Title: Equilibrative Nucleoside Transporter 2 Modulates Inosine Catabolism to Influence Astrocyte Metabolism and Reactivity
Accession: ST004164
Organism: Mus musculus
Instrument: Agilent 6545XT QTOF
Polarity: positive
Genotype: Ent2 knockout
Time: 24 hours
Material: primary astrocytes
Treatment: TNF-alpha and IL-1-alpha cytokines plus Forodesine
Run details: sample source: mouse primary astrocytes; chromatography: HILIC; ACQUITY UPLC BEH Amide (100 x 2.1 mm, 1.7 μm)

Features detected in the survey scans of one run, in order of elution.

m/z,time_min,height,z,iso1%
686.283,8.80,9.2e2,-,-
400.648,8.80,8.0e2,-,-
152.070,8.80,3.4e2,-,-
59.060,8.81,3.5e2,-,-
375.098,8.81,2.6e2,-,-
258.110,8.81,2.5e2,-,-
707.262,8.82,6.1e2,-,-
111.080,8.82,5.6e2,-,-
111.044,8.82,3.1e2,-,-
401.151,8.82,3.4e2,-,-
55.054,8.84,4.5e2,-,-
137.097,8.85,3.8e2,-,-
79.054,8.86,3.7e2,-,-
195.138,8.86,3.2e2,-,-
275.207,8.89,8.0e2,-,-
70.065,8.89,3.4e2,-,-
128.070,8.90,4.0e2,-,-
154.086,8.90,2.9e2,-,-
109.064,8.91,4.9e2,-,-
337.141,8.92,2.9e2,-,-
156.139,8.93,3.0e2,-,-
182.081,8.94,3.6e2,-,-
124.076,8.96,4.0e2,-,-
130.159,8.97,3.7e2,-,-
141.091,8.97,2.8e2,-,-
413.263,8.97,3.1e2,-,-
375.098,9.00,2.6e2,-,-
107.086,9.01,4.1e2,-,-
421.327,9.01,2.5e2,-,-
112.076,9.02,3.4e2,-,-
119.087,9.02,3.2e2,-,-
155.070,9.02,3.6e2,-,-
337.141,9.02,2.5e2,-,-
136.062,9.05,3.3e2,-,-
251.982,9.05,2.6e2,-,-
124.077,9.06,3.5e2,-,-
98.975,9.07,3.9e2,-,-
84.045,9.07,3.4e2,-,-
100.076,9.07,3.4e2,-,-
111.044,9.07,3.2e2,-,-
223.045,9.07,3.9e2,-,-
70.065,9.07,3.1e2,-,-
125.096,9.07,2.8e2,-,-
250.987,9.08,3.3e2,-,-
200.094,9.12,3.6e2,-,-
551.327,9.12,3.5e2,-,-
252.163,9.14,9.4e2,-,-
337.141,9.16,2.9e2,-,-
125.071,9.20,3.3e2,-,-
109.064,9.24,5.2e2,-,-
122.096,9.25,3.4e2,-,-
121.040,9.25,3.3e2,-,-
70.066,9.25,2.8e2,-,-
411.674,9.26,3.9e2,-,-
156.139,9.26,3.1e2,-,-
55.054,9.27,3.8e2,-,-
73.085,9.27,3.1e2,-,-
330.232,9.27,1.2e3,-,-
337.141,9.28,2.7e2,-,-
544.879,9.29,6.1e2,-,-
544.678,9.30,4.0e2,-,-
421.328,9.30,2.9e2,-,-
155.070,9.32,4.4e2,-,-
545.078,9.32,3.3e2,-,-
183.101,9.33,2.8e2,-,-
430.160,9.34,2.4e2,-,-
116.071,9.36,3.5e2,-,-
195.138,9.36,2.8e2,-,-
130.159,9.37,3.1e2,-,-
222.112,9.38,7.9e2,-,-
223.045,9.39,3.6e2,-,-
91.054,9.42,5.4e2,-,-
183.101,9.43,3.8e2,-,-
156.139,9.43,3.2e2,-,-
109.064,9.45,4.2e2,-,-
136.062,9.46,3.8e2,-,-
107.086,9.46,3.4e2,-,-
112.077,9.46,2.7e2,-,-
111.044,9.47,2.9e2,-,-
78.985,9.48,1.1e3,-,-
413.265,9.48,3.0e2,-,-
96.080,9.49,3.5e2,-,-
182.081,9.51,4.1e2,-,-
156.139,9.52,3.4e2,-,-
116.071,9.52,2.5e2,-,-
138.951,9.53,4.6e2,-,-
1114.542,9.55,2.9e2,-,-
203.222,9.55,2.8e2,-,-
100.076,9.56,3.4e2,-,-
119.087,9.56,3.4e2,-,-
320.874,9.58,2.8e2,-,-
212.095,9.59,6.1e2,-,-
375.097,9.60,2.9e2,-,-
195.122,9.61,2.4e2,-,-
84.045,9.62,4.6e2,-,-
111.044,9.62,3.4e2,-,-
251.981,9.62,2.8e2,-,-
128.070,9.63,4.0e2,-,-
122.096,9.63,3.7e2,-,-
111.080,9.67,6.7e2,-,-
96.081,9.70,4.1e2,-,-
152.070,9.71,3.5e2,-,-
119.087,9.71,3.2e2,-,-
421.328,9.72,3.2e2,-,-
195.137,9.72,2.9e2,-,-
223.045,9.73,4.3e2,-,-
183.101,9.73,3.2e2,-,-
136.062,9.74,3.5e2,-,-
176.092,9.77,3.0e2,-,-
250.987,9.78,3.4e2,-,-
98.975,9.79,3.9e2,-,-
116.071,9.80,3.1e2,-,-
130.159,9.82,4.2e2,-,-
198.197,9.82,3.3e2,-,-
82.065,9.83,4.6e2,-,-
137.097,9.83,3.7e2,-,-
281.048,9.84,6.8e2,-,-
124.077,9.84,3.2e2,-,-
375.097,9.88,3.1e2,-,-
98.975,9.91,3.3e2,-,-
251.982,9.91,2.9e2,-,-
103.086,9.92,4.5e2,-,-
205.035,9.92,6.3e2,-,-
96.080,9.94,3.6e2,-,-
125.071,9.95,4.1e2,-,-
183.102,9.95,3.2e2,-,-
119.087,9.96,3.5e2,-,-
111.044,9.97,3.1e2,-,-
250.987,10.01,3.4e2,-,-
129.101,10.01,3.3e2,-,-
320.873,10.01,3.0e2,-,-
421.328,10.01,3.4e2,-,-
136.062,10.01,3.0e2,-,-
180.998,10.03,6.5e2,-,-
122.096,10.03,3.5e2,-,-
156.139,10.05,3.3e2,-,-
124.076,10.06,3.0e2,-,-
195.138,10.06,3.4e2,-,-
425.362,10.06,2.4e2,-,-
138.066,10.08,3.8e2,-,-
110.096,10.09,3.7e2,-,-
116.071,10.10,2.5e2,-,-
141.090,10.11,3.0e2,-,-
223.045,10.11,3.5e2,-,-
119.087,10.11,2.4e2,-,-
337.141,10.12,2.5e2,-,-
121.064,10.14,3.3e2,-,-
413.265,10.14,3.2e2,-,-
225.131,10.16,6.9e2,-,-
200.094,10.16,3.5e2,-,-
112.076,10.16,3.0e2,-,-
124.076,10.18,2.8e2,-,-
152.070,10.20,3.4e2,-,-
122.096,10.21,2.6e2,-,-
107.086,10.21,3.9e2,-,-
182.081,10.21,3.5e2,-,-
109.064,10.22,5.2e2,-,-
154.086,10.22,2.8e2,-,-
119.087,10.22,2.6e2,-,-
114.092,10.22,2.5e2,-,-
203.222,10.25,2.6e2,-,-
195.122,10.25,2.6e2,-,-
116.071,10.26,2.7e2,-,-
122.096,10.28,3.2e2,-,-
130.159,10.30,3.9e2,-,-
184.073,10.31,4.0e2,-,-
100.076,10.32,4.6e2,-,-
107.086,10.33,3.9e2,-,-
98.975,10.33,3.1e2,-,-
108.044,10.35,3.5e2,-,-
413.264,10.35,2.9e2,-,-
320.874,10.37,2.9e2,-,-
183.102,10.39,2.9e2,-,-
200.095,10.41,3.8e2,-,-
141.091,10.41,2.5e2,-,-
125.071,10.41,3.3e2,-,-
96.081,10.42,3.0e2,-,-
107.086,10.44,3.4e2,-,-
251.982,10.44,2.8e2,-,-
125.060,10.45,3.0e2,-,-
137.097,10.46,4.2e2,-,-
119.087,10.46,3.0e2,-,-
111.044,10.46,3.6e2,-,-
128.070,10.48,4.1e2,-,-
124.076,10.48,3.3e2,-,-
250.987,10.49,3.5e2,-,-
130.159,10.49,3.5e2,-,-
103.955,10.51,4.2e2,-,-
103.086,10.51,4.0e2,-,-
183.101,10.53,3.5e2,-,-
430.160,10.53,2.4e2,-,-
127.075,10.56,4.8e2,-,-
413.265,10.56,2.8e2,-,-
425.362,10.58,2.7e2,-,-
136.062,10.58,2.5e2,-,-
96.080,10.61,5.2e2,-,-
250.987,10.61,4.0e2,-,-
128.070,10.61,3.8e2,-,-
122.096,10.61,2.9e2,-,-
183.102,10.61,2.5e2,-,-
